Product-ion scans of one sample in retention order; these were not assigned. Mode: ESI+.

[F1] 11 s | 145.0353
strong (>30%): 84.9599 122.0194
medium (5-30%): 102.9704 120.9809 121.9663
weak (<5%): 99.0441 56.9653 85.9633 97.0077 138.9916 98.0603 98.0967 118.9676 125.9865 62.9295

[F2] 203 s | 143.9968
strong (>30%): 79.0181 84.9598 88.0232
medium (5-30%): 102.9703 122.0192 121.9662 70.0128 56.9653 120.9809 120.0237
weak (<5%): 97.0285 97.0077 62.9294 98.0964 81.0144 80.0160 143.9973 98.0600 90.0195

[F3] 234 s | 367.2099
strong (>30%): 367.2099
weak (<5%): 349.2010 86.0963 84.0811 59.0495 70.0653 69.0704 95.0853 68.9462 54.0063

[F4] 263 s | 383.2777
strong (>30%): 383.2788
medium (5-30%): 365.2713
weak (<5%): 72.0810 95.0856 121.0262 69.0706 50.9345

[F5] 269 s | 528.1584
strong (>30%): 528.1620
medium (5-30%): 171.0563 86.0965 224.0900 398.1003 95.0853 331.0814 107.0852 202.9685 427.3481 257.9693 380.1768 145.0425 94.8954
weak (<5%): 56.9200

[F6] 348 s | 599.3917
strong (>30%): 599.3919
medium (5-30%): 140.0680 162.0551 208.0613 132.9719 243.2257 110.1059 95.0854 132.0709 88.1084 255.2636 212.2638 64.0149 279.1155 76.1065 101.0489
weak (<5%): 76.9394

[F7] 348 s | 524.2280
strong (>30%): 435.1823 483.3458 478.2257
medium (5-30%): 172.9526 210.9680 228.9789 197.9845 417.1725 453.1965 215.9960 154.9419 262.7732 338.2751 166.8569 379.1547 498.9825 241.8330 120.8374
weak (<5%): 112.9114 67.0365

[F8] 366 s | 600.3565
strong (>30%): 577.3417
medium (5-30%): 559.3293 578.3442 140.0683 127.0390 595.3486
weak (<5%): 192.0651 541.3289 107.0852 256.9903 231.9139 506.7172 368.6667 82.0571 62.0429

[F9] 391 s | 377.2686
strong (>30%): 337.2046 355.2160 163.0756 123.0441
medium (5-30%): 149.0598 359.2592 319.1944 243.0905 261.1011
weak (<5%): 164.0792 95.0854 81.0699 67.0546 306.9080 360.2623 337.1116 377.2692 57.0701 349.3588 80.9473 309.0243 102.9415 114.9775

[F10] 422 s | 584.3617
strong (>30%): 561.3468
medium (5-30%): 562.3486 543.3333
weak (<5%): 584.3647 84.9597 579.3556 450.2065 378.3558 253.0490 326.0910 278.2204 257.9456 127.9080

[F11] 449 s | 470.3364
strong (>30%): 470.3368 321.2762
medium (5-30%): 155.0103 98.9840
weak (<5%): 322.2791 90.9766 213.0893 456.2756 219.7550 332.2679 87.9654 146.0136 129.9874 85.9982 175.0210 79.0128

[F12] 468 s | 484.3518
strong (>30%): 484.3518 321.2767
weak (<5%): 139.0094 216.0975 306.9182 169.1825

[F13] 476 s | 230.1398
strong (>30%): 230.1400 165.9625 184.8894 121.9728
medium (5-30%): 148.0871 120.9651 118.9494 119.9573 136.9603 113.8798 183.9734 143.9814 147.9536

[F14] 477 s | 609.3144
strong (>30%): 269.0155 447.2249
medium (5-30%): 90.9765 145.0860 184.0736 124.9374 496.3881 343.3555 228.0468 588.2325 64.9777 142.0106 134.9818 425.4011 50.9715 55.9353 54.0662

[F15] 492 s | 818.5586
strong (>30%): 184.0735 146.9818 86.0966
medium (5-30%): 635.4965 124.9997
weak (<5%): 57.0703 759.4883 327.2885 185.0766 71.0733 97.1012 67.0546 792.1176 91.0539 81.0699 770.6447 109.1010 598.9859 117.0699 464.9403 623.2700 775.6779 93.0701 165.9334

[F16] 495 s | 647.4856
strong (>30%): 337.2347
medium (5-30%): 647.4899 333.2392 338.2385
weak (<5%): 90.9765 493.7682 447.1052 254.0830 169.0651 172.0653

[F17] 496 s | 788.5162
strong (>30%): 184.0738
medium (5-30%): 186.0782 167.9802 185.0770 124.9374 86.0966 439.2237 91.9608

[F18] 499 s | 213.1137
strong (>30%): 213.1134
medium (5-30%): 88.0757 149.9405
weak (<5%): 131.9299 167.9727 100.9871 52.0359 54.0723 52.9558

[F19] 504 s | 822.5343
strong (>30%): 184.0735 167.9801
medium (5-30%): 86.0968 124.9369 164.1059 406.2966 162.9560 735.3399 110.9141 260.3037 232.2073 116.9355 399.3517 106.9525 59.9115
weak (<5%): 103.0140

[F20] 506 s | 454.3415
strong (>30%): 454.3419
medium (5-30%): 172.0497 305.2803
weak (<5%): 90.9766 430.1688 128.9855 142.9119 294.0711 135.9195 276.8039 355.7944 213.0883

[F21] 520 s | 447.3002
strong (>30%): 447.3026 90.9767 230.1541
medium (5-30%): 184.8891 231.1508 389.2233 107.9669 158.9645 242.8468 216.1394 203.1184 165.0911 184.0728 167.9537 108.8455

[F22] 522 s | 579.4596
strong (>30%): 579.4614
medium (5-30%): 307.2244 90.9768 295.2234
weak (<5%): 158.9650 226.9534 80.9251 191.2301 113.0673

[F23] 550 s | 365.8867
strong (>30%): 129.9877 184.8893
medium (5-30%): 90.9766 62.9821 239.7662 186.0130 164.7918 136.0141
weak (<5%): 81.9298

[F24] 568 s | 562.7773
strong (>30%): 90.9766 158.9645
medium (5-30%): 226.9517 522.0405
weak (<5%): 252.0470 146.0351 65.9167 114.1529 67.8975 64.0279 54.0620

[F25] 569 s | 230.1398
strong (>30%): 230.1402 165.9628 121.9727
medium (5-30%): 148.0869 118.9496 184.8895 136.9597 119.9573 120.9650
weak (<5%): 183.9739 143.9814 147.9524 65.0203
